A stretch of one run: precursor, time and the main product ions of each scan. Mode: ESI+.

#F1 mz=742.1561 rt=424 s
724.602 / 10000
562.551 / 6909
601.520 / 4990
627.528 / 4795
264.265 / 3440
544.547 / 2477
339.292 / 2362
184.074 / 2125
325.276 / 1754
532.540 / 1575
278.300 / 1476
724.562 / 1071
362.269 / 337
341.296 / 327
287.246 / 300
603.532 / 217
580.556 / 213
546.553 / 207
265.251 / 144

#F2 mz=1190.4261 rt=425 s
1184.717 / 10000
1184.385 / 4048
1185.051 / 2856
1121.692 / 2810
1121.359 / 1687
1122.029 / 815
1179.042 / 720
289.151 / 676
1088.673 / 654
1178.712 / 563
1140.702 / 540
1174.261 / 511
1088.338 / 461
1174.763 / 457
1051.693 / 431
995.153 / 377
994.648 / 375
938.108 / 370
1124.722 / 352
1051.188 / 336
1125.229 / 335
1140.369 / 335
1121.027 / 302
614.330 / 295
938.610 / 292
588.312 / 260
402.230 / 251
937.607 / 249

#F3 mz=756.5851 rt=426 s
756.582 / 10000
738.612 / 1602
594.578 / 1573
184.073 / 1431
576.568 / 1398
550.553 / 269
615.526 / 248
697.476 / 220
262.255 / 201
263.256 / 167
558.547 / 144
573.478 / 139
284.294 / 130
734.567 / 129
735.555 / 124
615.547 / 98
697.520 / 96
264.262 / 96
735.585 / 89
575.556 / 78
311.262 / 77
754.195 / 65
282.268 / 64
266.286 / 63
575.592 / 53

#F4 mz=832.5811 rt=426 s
832.578 / 10000
774.590 / 2551
773.503 / 1271
649.510 / 1187
184.073 / 768
745.559 / 360
604.534 / 354
647.600 / 196
633.572 / 181
627.526 / 110
760.587 / 100
810.615 / 95
146.984 / 79
814.685 / 79
810.584 / 77
603.544 / 74
829.882 / 72
633.593 / 72
744.584 / 55
185.078 / 52
652.647 / 51
815.610 / 50

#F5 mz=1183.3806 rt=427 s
1183.383 / 10000
1120.692 / 3792
1120.361 / 3271
786.594 / 1659
1173.258 / 1182
1050.193 / 1088
760.583 / 1027
1177.704 / 1021
1087.672 / 1011
289.150 / 1006
1087.339 / 947
1123.719 / 942
1178.046 / 757
937.110 / 724
993.645 / 682
1124.223 / 570
1139.365 / 557
1139.704 / 543
1050.688 / 525
811.596 / 524
614.332 / 516
761.595 / 441
803.404 / 410
1014.557 / 406
588.314 / 395
402.234 / 367
1015.556 / 361
1173.753 / 353

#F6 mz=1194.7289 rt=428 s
1183.382 / 10000
1183.716 / 9487
1120.690 / 4043
1120.359 / 3381
1189.057 / 1158
1178.040 / 1102
1189.391 / 1093
1177.710 / 1065
1173.255 / 1057
289.150 / 978
1087.671 / 881
1184.047 / 880
1050.189 / 811
1173.758 / 779
1123.723 / 773
937.103 / 770
993.646 / 729
1087.333 / 713
1139.701 / 630
1139.362 / 577
1050.693 / 563
614.325 / 521
588.308 / 506
803.396 / 456
1124.224 / 454
887.572 / 402
994.152 / 389
713.400 / 380

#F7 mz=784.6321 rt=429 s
766.610 / 10000
184.073 / 8430
604.567 / 3679
586.557 / 3174
782.564 / 2713
760.583 / 1833
725.495 / 1779
601.502 / 1282
262.253 / 1246
643.552 / 743
574.549 / 680
749.500 / 646
389.304 / 606
603.539 / 490
752.560 / 431
185.076 / 397
600.502 / 392
530.312 / 330
724.482 / 330
622.574 / 323
585.518 / 305

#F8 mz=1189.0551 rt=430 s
1183.718 / 10000
1183.383 / 9819
1120.693 / 3010
1120.358 / 2566
1178.045 / 1151
1177.709 / 1062
1173.258 / 925
1184.049 / 923
1189.053 / 842
289.151 / 770
1123.723 / 636
993.656 / 628
937.100 / 604
588.315 / 544
1087.341 / 512
1050.692 / 484
1139.692 / 479
1183.812 / 448
887.575 / 445
1087.665 / 430
1124.234 / 421
1050.190 / 419
1139.355 / 375
1177.386 / 365
1161.637 / 346
1173.754 / 341
994.165 / 320
716.379 / 305

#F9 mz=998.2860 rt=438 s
998.282 / 10000
371.103 / 1888
355.070 / 1841
429.090 / 1510
445.116 / 1279
963.251 / 991
341.016 / 923
281.052 / 781
503.099 / 423
519.134 / 283
963.282 / 280
503.122 / 188
223.062 / 142
577.104 / 116
299.073 / 112
297.085 / 100
267.000 / 95
431.766 / 80
741.176 / 79
391.289 / 77
73.050 / 66
519.163 / 66
995.048 / 61
221.084 / 58
207.032 / 56

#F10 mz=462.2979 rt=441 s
462.299 / 10000
341.010 / 3032
429.082 / 1971
445.120 / 491
419.253 / 477
445.106 / 368
445.143 / 368
265.279 / 284
147.065 / 212
198.050 / 164
155.010 / 145
359.030 / 110
339.290 / 107
308.291 / 102
308.311 / 102

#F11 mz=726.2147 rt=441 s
339.289 / 10000
337.272 / 5450
683.491 / 5108
388.259 / 4177
279.110 / 1935
390.275 / 1287
462.294 / 1245
339.314 / 1199
585.513 / 876
223.054 / 324
121.106 / 319
392.304 / 287
388.280 / 285
81.072 / 261

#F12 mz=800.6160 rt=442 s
800.620 / 10000
782.638 / 7065
620.586 / 1982
602.572 / 1714
603.533 / 1412
184.073 / 1148
341.304 / 733
601.571 / 598
337.273 / 583
619.582 / 583
263.255 / 493
621.542 / 414
262.253 / 412
638.602 / 301
600.570 / 295
590.575 / 293
618.577 / 274
339.291 / 234
264.263 / 234
604.590 / 224
781.639 / 196
589.565 / 123
765.637 / 115
757.512 / 104
250.253 / 100
783.601 / 76
780.626 / 73

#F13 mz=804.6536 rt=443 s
746.601 / 10000
184.073 / 1719
804.651 / 1296
417.334 / 918
663.569 / 615
388.259 / 340
415.318 / 337
389.305 / 223
390.273 / 152

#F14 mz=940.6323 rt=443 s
746.602 / 10000
940.630 / 2174
184.073 / 1041
808.697 / 138

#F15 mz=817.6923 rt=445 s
759.631 / 10000
782.637 / 8447
800.648 / 5649
184.073 / 2683
620.587 / 2041
602.576 / 1569
638.602 / 1067
730.557 / 715
619.583 / 690
601.572 / 485
799.645 / 431
262.253 / 359
618.584 / 321
741.634 / 306
781.632 / 292
263.255 / 255
637.592 / 252
264.264 / 238
590.573 / 236
632.568 / 219
589.561 / 218
600.567 / 215
729.552 / 190
780.632 / 159
339.288 / 153
604.600 / 149
588.565 / 125
340.292 / 125

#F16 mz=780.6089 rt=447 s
639.565 / 10000
388.290 / 5009
389.294 / 3709
387.289 / 2459
393.294 / 1891
600.566 / 1729
392.292 / 1431
262.253 / 1082
394.297 / 902
618.580 / 825
390.307 / 731
762.571 / 494
391.312 / 396
638.558 / 380
602.586 / 346
511.297 / 336
512.307 / 307
637.551 / 263
588.568 / 262
391.281 / 193
778.071 / 193

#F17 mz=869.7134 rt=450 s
811.663 / 10000
184.074 / 1724
869.713 / 1172
684.593 / 1143
207.998 / 570
764.638 / 471
662.615 / 402
834.655 / 295
782.646 / 162
782.579 / 108

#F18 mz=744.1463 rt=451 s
603.528 / 10000
184.075 / 3756
163.145 / 326
589.561 / 310
265.268 / 277

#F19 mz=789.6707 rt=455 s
184.074 / 10000
185.077 / 3998
787.085 / 1667
125.001 / 827
184.963 / 372
525.372 / 356
86.098 / 330
524.367 / 281
606.552 / 208

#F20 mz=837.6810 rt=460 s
837.675 / 10000
184.073 / 2084
778.595 / 234
778.548 / 196
654.545 / 145
819.671 / 140
654.600 / 114
195.036 / 112
820.695 / 76
778.518 / 75
779.575 / 74
658.594 / 70
652.526 / 66
778.625 / 56
662.603 / 54
658.624 / 53

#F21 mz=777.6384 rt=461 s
580.535 / 10000
313.273 / 2915
341.306 / 2813
598.546 / 2783
342.307 / 2452
314.276 / 2072
579.533 / 1865
184.073 / 1803
597.541 / 448
185.076 / 315
760.625 / 300
662.612 / 287
760.591 / 258
597.600 / 243
598.598 / 227
636.541 / 213
636.592 / 206
385.273 / 200
719.581 / 168
734.525 / 162
598.503 / 154
760.661 / 153
388.296 / 139
605.562 / 120
386.276 / 118
476.333 / 107

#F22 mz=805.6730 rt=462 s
805.673 / 10000
626.608 / 2988
184.074 / 2832
788.656 / 2605
608.594 / 1935
747.608 / 1376
414.310 / 401
643.636 / 297
664.572 / 220
366.374 / 219
413.305 / 189
392.295 / 163
642.617 / 151
625.619 / 145
393.293 / 131
690.653 / 124
606.547 / 116
590.591 / 96
800.677 / 93
342.300 / 92
690.630 / 89
787.645 / 78
641.612 / 73
284.296 / 69
607.547 / 64
314.278 / 56
620.556 / 54
394.410 / 53

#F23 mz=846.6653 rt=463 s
788.611 / 10000
661.609 / 6426
184.074 / 1194
829.692 / 418
667.640 / 413
649.632 / 125

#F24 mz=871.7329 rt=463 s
813.679 / 10000
184.073 / 1687
686.611 / 881
685.612 / 105

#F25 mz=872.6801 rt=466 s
687.627 / 10000
872.671 / 8179
814.630 / 3250
184.073 / 948
352.282 / 101

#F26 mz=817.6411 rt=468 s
782.645 / 10000
620.595 / 4775
602.584 / 3320
800.655 / 2981
264.269 / 1128
590.585 / 823
638.606 / 694
604.600 / 594
817.650 / 404
252.269 / 240
356.352 / 226
730.569 / 166
282.279 / 153
780.139 / 152

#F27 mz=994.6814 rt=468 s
994.681 / 10000
195.036 / 3870
782.648 / 1786
800.661 / 779
620.594 / 587
116.969 / 248
602.600 / 221
602.578 / 190
184.073 / 82
264.267 / 80
799.667 / 74
590.592 / 72
638.615 / 65
604.600 / 60

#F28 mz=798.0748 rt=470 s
779.657 / 10000
617.603 / 3882
262.253 / 1970
263.255 / 1470
599.594 / 1099
780.659 / 782
657.580 / 650
616.600 / 589
635.610 / 584
264.270 / 468
280.260 / 255
602.571 / 242
602.598 / 239
598.582 / 231
250.251 / 229
618.610 / 227
587.590 / 203
634.601 / 177
601.614 / 168
184.071 / 163
636.630 / 141
282.276 / 113
354.374 / 113
251.254 / 111
604.603 / 102

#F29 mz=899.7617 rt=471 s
782.648 / 10000
899.759 / 7559
841.648 / 3748
714.644 / 3071
620.593 / 2932
602.585 / 2485
800.658 / 2313
264.269 / 623
590.583 / 579
184.073 / 499
481.341 / 326
638.596 / 301
839.615 / 276
480.331 / 264
840.641 / 224
731.585 / 166
839.651 / 158
604.601 / 153
713.630 / 139
282.285 / 137
252.267 / 135
352.287 / 106
480.346 / 104
356.337 / 103
421.312 / 102

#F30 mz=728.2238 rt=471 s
339.289 / 10000
390.275 / 4983
587.539 / 2674
464.301 / 567
462.287 / 360
265.252 / 350
135.118 / 333
710.529 / 319
337.273 / 263
462.310 / 257
305.277 / 245
569.520 / 228
292.304 / 184
305.306 / 167
121.103 / 145
97.068 / 118
587.571 / 112

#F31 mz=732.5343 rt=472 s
340.293 / 10000
591.562 / 7434
339.289 / 6636
341.296 / 6071
393.295 / 5151
392.292 / 3221
394.298 / 3127
590.554 / 967
714.566 / 780
308.301 / 702
463.300 / 699
464.303 / 628
589.553 / 502
307.299 / 427
295.318 / 406
309.304 / 404
730.233 / 337
294.316 / 310
462.295 / 291
265.252 / 199
467.331 / 189
266.255 / 177
296.322 / 169
184.073 / 167
468.335 / 167
573.549 / 155
135.117 / 154
121.102 / 128

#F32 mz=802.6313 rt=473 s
802.641 / 10000
784.651 / 6992
622.606 / 5029
640.620 / 4614
604.591 / 2094
184.073 / 1843
767.655 / 713
621.597 / 659
264.269 / 652
265.271 / 611
603.587 / 600
785.666 / 482
592.589 / 325
620.596 / 311
602.585 / 303
605.602 / 273
266.277 / 257
606.607 / 207
783.653 / 170
356.351 / 154
284.294 / 138
591.589 / 129
782.647 / 102
253.272 / 88
252.268 / 83

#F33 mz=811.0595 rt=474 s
792.665 / 10000
630.615 / 8057
264.269 / 4038
612.606 / 3081
793.670 / 1617
648.627 / 945
631.622 / 782
282.280 / 735
614.622 / 603
252.269 / 582
600.606 / 509
613.610 / 246
265.272 / 227
790.122 / 156

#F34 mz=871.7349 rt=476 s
813.681 / 10000
871.736 / 3662
184.074 / 1841
766.656 / 666
795.677 / 377
604.604 / 314
784.661 / 312
836.690 / 183
264.269 / 130
686.615 / 102

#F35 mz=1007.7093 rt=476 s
813.682 / 10000
1007.709 / 1932
184.073 / 1343
795.675 / 105

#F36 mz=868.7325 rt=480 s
868.729 / 10000
792.669 / 3191
630.616 / 1324
810.677 / 972
59.063 / 411
612.606 / 338
264.269 / 322
648.625 / 226
184.073 / 123
865.945 / 108

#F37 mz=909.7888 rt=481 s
792.667 / 10000
810.677 / 5698
909.782 / 4724
630.615 / 4287
264.267 / 1003
689.642 / 903
612.606 / 858
648.627 / 547
491.358 / 327
851.662 / 257
849.623 / 252
614.625 / 201
600.600 / 164
490.356 / 162
262.254 / 135

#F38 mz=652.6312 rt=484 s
381.299 / 10000
547.469 / 5864
634.612 / 1575
355.283 / 764
353.268 / 652
575.502 / 648
379.284 / 635
407.315 / 562
616.600 / 414
264.268 / 411
635.520 / 371
237.220 / 361
409.330 / 360
652.637 / 260
604.598 / 129
219.209 / 113
135.118 / 108
519.439 / 107

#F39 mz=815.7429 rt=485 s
184.073 / 10000
797.663 / 9302
635.614 / 4317
617.603 / 3433
813.079 / 1242
264.268 / 1082
185.076 / 1048
653.641 / 912
634.612 / 863
125.000 / 785
265.271 / 691
605.602 / 641
616.599 / 638
184.963 / 621
619.617 / 461
186.079 / 407
86.098 / 352
652.645 / 323
632.629 / 250
184.851 / 193
651.640 / 190
252.268 / 184
166.063 / 147
633.633 / 146
185.169 / 135
604.599 / 125
282.279 / 120
618.615 / 119

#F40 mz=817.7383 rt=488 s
184.073 / 10000
185.075 / 4152
815.028 / 996
186.077 / 813
655.638 / 793
799.672 / 670
637.626 / 641
125.000 / 557
782.664 / 212
86.097 / 211

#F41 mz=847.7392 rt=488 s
789.677 / 10000
662.610 / 7441
668.643 / 2496
830.695 / 2312
184.072 / 2239
650.631 / 947
667.637 / 707
661.610 / 697
685.648 / 582
789.600 / 571
649.628 / 242
666.636 / 220
788.612 / 219

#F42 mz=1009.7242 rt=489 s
815.694 / 10000
1009.719 / 2148
184.073 / 1192
814.681 / 211

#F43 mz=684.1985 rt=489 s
684.200 / 10000
429.088 / 2639
341.016 / 1914
355.068 / 1099
221.083 / 591
281.052 / 398
400.984 / 271
266.998 / 267
207.034 / 224
295.104 / 188
489.053 / 178
147.066 / 149
475.003 / 140
682.010 / 126
682.041 / 117
326.963 / 94
73.049 / 85
324.986 / 77
359.025 / 72
415.039 / 68
223.059 / 67
651.156 / 52

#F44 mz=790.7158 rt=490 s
184.073 / 10000
185.076 / 2780
605.547 / 1119
788.136 / 724
125.000 / 477
86.098 / 177
772.673 / 155
606.616 / 128
186.078 / 108

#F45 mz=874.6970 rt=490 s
689.639 / 10000
816.643 / 7368
184.074 / 882
352.284 / 146
687.436 / 104
425.399 / 102
339.289 / 101

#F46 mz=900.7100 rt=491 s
842.659 / 10000
900.706 / 2500
715.653 / 1011
184.073 / 926

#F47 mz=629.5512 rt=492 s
287.236 / 10000
361.270 / 7702
264.265 / 6822
262.253 / 4931
269.224 / 4363
263.253 / 4078
594.553 / 3960
265.269 / 3874
611.601 / 3514
363.283 / 2783
611.564 / 2654
203.177 / 2605
627.588 / 2204
611.530 / 2176
305.243 / 1892
250.249 / 1713
281.269 / 1363
121.100 / 1341
149.102 / 992
611.547 / 980
135.114 / 944
133.106 / 937
189.165 / 931
280.263 / 906
252.266 / 860
249.248 / 855
245.220 / 848
219.172 / 801

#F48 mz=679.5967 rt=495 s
574.488 / 10000
408.315 / 5335
382.298 / 3557
407.312 / 3306
381.296 / 2606
406.301 / 2454
405.296 / 2195
662.542 / 2002
384.315 / 1325
383.314 / 1313
573.487 / 995
59.062 / 921
379.285 / 348
262.219 / 347
264.237 / 314
410.341 / 293
436.353 / 276
263.232 / 271
261.221 / 267
602.521 / 266
71.050 / 251
677.394 / 250
136.119 / 239
677.466 / 235
245.226 / 217
380.291 / 211
546.460 / 197
149.130 / 162

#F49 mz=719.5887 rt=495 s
719.583 / 10000
578.528 / 1848
59.062 / 1715
184.070 / 965
185.073 / 635
578.505 / 465
604.544 / 356
684.590 / 295

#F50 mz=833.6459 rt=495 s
816.683 / 10000
184.073 / 9980
815.692 / 9664
654.634 / 9572
690.645 / 5614
636.626 / 4325
648.622 / 3599
630.610 / 3538
810.674 / 2682
618.614 / 2564
632.630 / 2528
264.265 / 1667
651.634 / 1387
633.630 / 1226
653.640 / 1151
652.637 / 1149
384.382 / 1123
635.635 / 1051
252.266 / 1044
282.277 / 918
634.627 / 785
650.633 / 694
265.270 / 605
266.278 / 592
366.370 / 581
813.687 / 529
689.627 / 487
653.659 / 428

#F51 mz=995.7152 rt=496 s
801.680 / 10000
995.712 / 1954
184.072 / 1354
799.101 / 105

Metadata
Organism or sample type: Mus musculus
Material: sciatic nerve
Genotype: db/+ heterozygote
Time: 36 weeks of age
Treatment: control diet
Method: QTOF positive mode
Strain: BL6 (C57BL/6J)
Data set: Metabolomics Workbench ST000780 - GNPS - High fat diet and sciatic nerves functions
